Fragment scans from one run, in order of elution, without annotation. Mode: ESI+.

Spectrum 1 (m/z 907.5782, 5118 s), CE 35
313.293  14
393.147  3
436.298  15
454.160  100
845.036  3
889.032  2

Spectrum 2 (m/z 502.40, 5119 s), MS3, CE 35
181.027  2
443.361  100

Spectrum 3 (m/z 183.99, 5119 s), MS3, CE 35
59.916  5
71.150  4
86.037  100
124.936  49

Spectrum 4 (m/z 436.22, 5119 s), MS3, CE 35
282.352  6
393.181  100
418.332  6

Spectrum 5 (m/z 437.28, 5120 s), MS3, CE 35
165.381  6
180.188  2
283.288  3
393.250  36
394.142  100
419.459  11

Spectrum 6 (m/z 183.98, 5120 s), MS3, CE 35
59.892  10
86.007  100
104.254  3
124.951  46
165.996  18

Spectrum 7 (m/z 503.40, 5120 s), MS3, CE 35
162.967  3
264.821  4
308.396  2
443.416  20
444.394  100

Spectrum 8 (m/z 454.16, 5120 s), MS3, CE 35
313.363  59
393.012  6
436.268  100

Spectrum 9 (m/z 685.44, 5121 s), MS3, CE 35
183.701  11
250.407  4
502.479  17
516.387  12
626.346  100

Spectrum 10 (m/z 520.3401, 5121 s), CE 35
184.012  70
185.101  5
502.416  100
503.406  30

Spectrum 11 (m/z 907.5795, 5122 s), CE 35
313.300  20
436.214  21
454.124  100
889.386  3

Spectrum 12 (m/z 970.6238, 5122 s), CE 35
909.009  55
952.188  100

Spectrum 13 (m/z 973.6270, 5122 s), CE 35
520.592  81
542.441  100
628.310  45
758.881  67
851.117  57
872.895  22
912.011  16

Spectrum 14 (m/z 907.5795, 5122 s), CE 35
313.361  15
436.150  20
437.268  11
453.540  7
454.190  100
455.313  45

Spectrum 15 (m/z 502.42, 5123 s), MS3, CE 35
163.046  2
443.288  100
444.313  11

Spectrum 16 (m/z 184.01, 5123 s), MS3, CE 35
59.950  8
71.002  3
86.012  100
104.027  3
124.970  41
166.099  10

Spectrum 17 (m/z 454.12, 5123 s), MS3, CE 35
313.243  43
436.281  100

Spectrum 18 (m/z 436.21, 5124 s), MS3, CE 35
173.997  5
282.414  13
323.597  4
393.059  100
418.789  12

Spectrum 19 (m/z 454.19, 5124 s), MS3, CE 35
313.433  100
436.197  75

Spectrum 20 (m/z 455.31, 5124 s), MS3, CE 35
314.230  69
394.159  18
436.024  8
437.316  100

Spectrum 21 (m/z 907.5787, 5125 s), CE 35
313.312  16
436.283  14
454.205  100
845.650  2
888.996  4

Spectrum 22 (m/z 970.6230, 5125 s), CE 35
539.186  75
896.914  36
952.540  100

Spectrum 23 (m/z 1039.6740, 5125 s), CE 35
502.451  30
520.284  100
534.313  8
703.335  15

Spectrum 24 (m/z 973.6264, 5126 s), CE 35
520.468  76
637.791  56
683.410  42
756.742  62
771.490  100
892.899  49
893.924  22
955.732  57

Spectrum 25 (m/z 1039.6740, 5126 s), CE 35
444.029  3
502.168  8
502.814  8
503.566  14
520.422  100
521.408  70
534.233  11
535.579  6
605.457  3
704.325  5
741.087  3
981.676  10

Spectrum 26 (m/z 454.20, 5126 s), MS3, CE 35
313.363  49
393.196  3
436.245  100

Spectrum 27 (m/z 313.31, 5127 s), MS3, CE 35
125.151  100

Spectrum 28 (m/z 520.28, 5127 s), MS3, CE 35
171.198  4
184.059  100
502.496  75

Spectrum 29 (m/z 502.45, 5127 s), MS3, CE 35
239.793  2
283.449  2
443.415  100

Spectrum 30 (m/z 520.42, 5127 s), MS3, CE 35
184.059  81
502.446  100

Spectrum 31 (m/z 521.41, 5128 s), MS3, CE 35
183.969  57
185.039  8
503.477  100

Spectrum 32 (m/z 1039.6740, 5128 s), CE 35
502.507  35
520.300  100
534.351  7
703.420  11
980.344  3

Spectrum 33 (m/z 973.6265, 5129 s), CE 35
468.235  43
521.354  50
553.154  35
670.007  45
716.324  31
790.529  86
894.557  48
912.538  100

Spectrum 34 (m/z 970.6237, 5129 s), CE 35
356.507  100
790.386  43
848.163  24
918.375  16

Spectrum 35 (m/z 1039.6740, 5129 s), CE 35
502.393  37
503.518  13
520.313  100
521.374  40
534.220  7
535.573  2
703.286  15
704.351  7
981.345  3

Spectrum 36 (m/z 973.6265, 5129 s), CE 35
552.956  23
566.325  58
793.540  65
913.268  100
956.846  24

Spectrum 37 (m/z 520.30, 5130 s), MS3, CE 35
166.017  2
184.003  70
258.159  2
502.452  100

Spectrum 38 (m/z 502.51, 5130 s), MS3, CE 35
297.568  7
319.483  4
387.102  2
443.286  100

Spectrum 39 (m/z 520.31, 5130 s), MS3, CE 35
184.060  80
502.411  100
503.012  2

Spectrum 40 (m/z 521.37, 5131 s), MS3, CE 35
167.321  2
184.011  51
184.992  29
356.705  3
503.524  100

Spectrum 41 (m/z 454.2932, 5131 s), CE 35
313.310  43
393.143  4
436.171  100

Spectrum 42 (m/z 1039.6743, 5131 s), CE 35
502.359  35
520.290  100
534.318  4
703.280  13
980.452  4

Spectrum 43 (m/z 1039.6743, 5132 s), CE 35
502.421  36
503.477  7
520.273  100
521.344  24
534.252  8
703.307  14
704.473  3
980.347  3

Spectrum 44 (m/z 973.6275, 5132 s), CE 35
520.289  100
620.650  23
932.192  23

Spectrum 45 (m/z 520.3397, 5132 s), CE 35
184.006  92
185.043  33
186.060  17
503.401  96
504.502  100

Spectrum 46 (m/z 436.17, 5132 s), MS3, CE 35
393.235  100
418.530  2

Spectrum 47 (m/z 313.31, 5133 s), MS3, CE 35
95.076  15
97.104  8
108.932  8
112.832  6
123.018  24
125.006  9
128.939  5
142.812  7
151.115  11
172.993  6
219.413  8
239.219  48
257.140  100
297.767  5

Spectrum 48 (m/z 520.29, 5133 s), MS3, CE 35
184.074  59
502.426  100

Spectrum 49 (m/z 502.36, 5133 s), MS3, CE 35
263.394  8
443.247  100
443.888  4

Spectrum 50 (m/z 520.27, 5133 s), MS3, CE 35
183.963  61
502.466  100

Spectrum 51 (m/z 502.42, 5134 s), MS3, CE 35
163.025  4
179.145  2
188.964  3
245.226  4
289.352  9
443.256  100
444.338  20
456.429  3
470.066  2
471.059  5

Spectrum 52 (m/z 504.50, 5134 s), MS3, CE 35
245.510  2
261.266  3
309.171  4
444.304  19
445.374  100

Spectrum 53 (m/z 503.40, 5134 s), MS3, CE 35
148.994  4
163.165  3
181.929  9
235.228  3
290.620  6
443.649  30
444.489  45
445.429  100

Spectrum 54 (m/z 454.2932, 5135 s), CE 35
313.299  41
393.220  4
436.167  100

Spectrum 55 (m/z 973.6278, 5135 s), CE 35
520.396  100

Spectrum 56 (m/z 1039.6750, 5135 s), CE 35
502.397  18
503.578  23
504.388  11
520.293  100
521.332  94
522.451  42
534.193  6
535.322  6
536.562  4
645.659  3
703.306  10
704.358  18
705.323  6

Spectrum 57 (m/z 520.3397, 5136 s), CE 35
183.985  59
185.099  24
186.005  13
502.436  3
503.445  40
504.500  100

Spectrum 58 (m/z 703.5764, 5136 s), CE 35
372.278  2
406.386  5
520.385  2
626.256  6
664.085  9
682.486  5
685.387  100

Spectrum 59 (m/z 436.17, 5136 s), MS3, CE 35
282.421  6
393.204  100
418.452  8

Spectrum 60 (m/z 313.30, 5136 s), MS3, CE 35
95.084  16
98.965  18
109.087  49
123.086  49
124.944  14
137.070  15
151.014  46
163.058  11
165.007  12
173.011  12
214.791  16
219.223  13
239.115  80
257.299  100

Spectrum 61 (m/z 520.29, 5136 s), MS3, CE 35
184.071  79
289.889  3
342.596  6
476.896  2
502.325  100

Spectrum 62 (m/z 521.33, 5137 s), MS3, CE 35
166.214  3
184.089  91
184.991  16
502.330  10
503.477  100

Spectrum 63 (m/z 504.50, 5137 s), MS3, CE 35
163.044  2
319.433  4
444.236  13
445.336  100

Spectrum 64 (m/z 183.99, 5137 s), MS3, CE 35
60.162  3
85.945  100
124.945  27

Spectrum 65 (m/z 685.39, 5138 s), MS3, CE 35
502.394  76
516.667  35
626.560  100

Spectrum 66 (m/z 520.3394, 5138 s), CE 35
184.024  87
502.391  100

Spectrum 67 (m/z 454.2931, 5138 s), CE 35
313.302  47
393.181  4
436.160  100

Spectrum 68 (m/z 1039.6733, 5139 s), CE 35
502.327  30
503.395  26
504.496  8
520.302  81
521.281  100
522.271  36
534.595  5
535.438  5
536.374  6
644.342  2
703.327  7
704.362  18
705.326  11
982.447  3

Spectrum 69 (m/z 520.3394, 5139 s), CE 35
184.028  54
185.030  20
186.090  18
502.441  3
504.358  100

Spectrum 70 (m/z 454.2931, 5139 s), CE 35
313.322  47
314.371  13
393.156  3
436.169  100
437.240  39

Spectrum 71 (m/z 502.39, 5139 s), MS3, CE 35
162.969  6
307.287  2
443.336  100

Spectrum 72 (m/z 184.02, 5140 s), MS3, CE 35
60.013  9
85.900  100
124.941  50
166.103  10

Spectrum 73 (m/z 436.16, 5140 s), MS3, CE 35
282.299  5
313.264  3
393.156  100
418.342  12

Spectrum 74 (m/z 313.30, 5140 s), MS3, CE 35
92.940  11
94.951  29
97.073  23
106.983  10
109.092  26
112.613  10
122.941  10
125.112  20
137.082  26
138.762  7
165.399  10
221.257  7
239.050  65
257.258  100

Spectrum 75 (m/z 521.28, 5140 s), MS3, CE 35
159.461  3
184.014  98
185.008  18
502.562  45
503.415  100

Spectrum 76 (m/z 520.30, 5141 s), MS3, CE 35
183.986  100
502.402  100

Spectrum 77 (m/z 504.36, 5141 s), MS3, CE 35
148.099  3
444.309  38
445.386  100

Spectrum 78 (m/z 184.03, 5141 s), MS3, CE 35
59.998  9
85.953  100
124.926  46
147.555  3
166.142  4

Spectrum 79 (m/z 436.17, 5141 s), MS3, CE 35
282.426  12
356.715  5
392.485  3
393.108  100
418.460  6

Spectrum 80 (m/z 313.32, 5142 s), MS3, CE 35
95.041  14
96.931  10
99.518  5
102.907  11
122.976  17
125.322  8
134.651  7
137.028  30
151.252  6
187.271  14
220.549  4
239.118  25
257.188  100
297.883  3

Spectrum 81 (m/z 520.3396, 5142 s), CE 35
184.017  82
502.490  100

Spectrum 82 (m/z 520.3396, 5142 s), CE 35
184.008  63
185.127  3
502.425  100
503.496  19

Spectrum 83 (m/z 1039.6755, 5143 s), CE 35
502.447  25
503.472  37
504.378  16
520.306  90
521.310  100
522.421  30
534.383  7
535.281  8
703.469  9
704.310  17
705.390  7
981.535  4
982.502  3

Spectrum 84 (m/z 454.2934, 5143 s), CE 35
313.335  42
393.135  4
436.162  100
437.250  30

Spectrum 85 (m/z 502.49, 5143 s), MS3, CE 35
443.372  100

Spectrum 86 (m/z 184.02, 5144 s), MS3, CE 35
59.981  10
70.738  3
85.976  100
104.144  3
124.963  38
166.077  5

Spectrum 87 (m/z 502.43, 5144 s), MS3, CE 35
181.051  3
443.252  100
444.375  12

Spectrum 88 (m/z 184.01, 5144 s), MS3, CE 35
59.894  11
85.928  100
124.959  45
165.978  6

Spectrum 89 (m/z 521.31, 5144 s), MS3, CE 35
184.097  86
184.876  12
502.424  23
503.407  100

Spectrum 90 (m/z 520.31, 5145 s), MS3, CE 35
184.002  78
502.472  100

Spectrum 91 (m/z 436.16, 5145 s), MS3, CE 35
155.214  5
282.444  36
393.029  100
418.474  16

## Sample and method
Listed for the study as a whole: food metagenome, blank sample
Acquired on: LTQ-FT (Thermo Fisher Scientific)
Sample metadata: organism: food metagenome; food: Bread
Dataset: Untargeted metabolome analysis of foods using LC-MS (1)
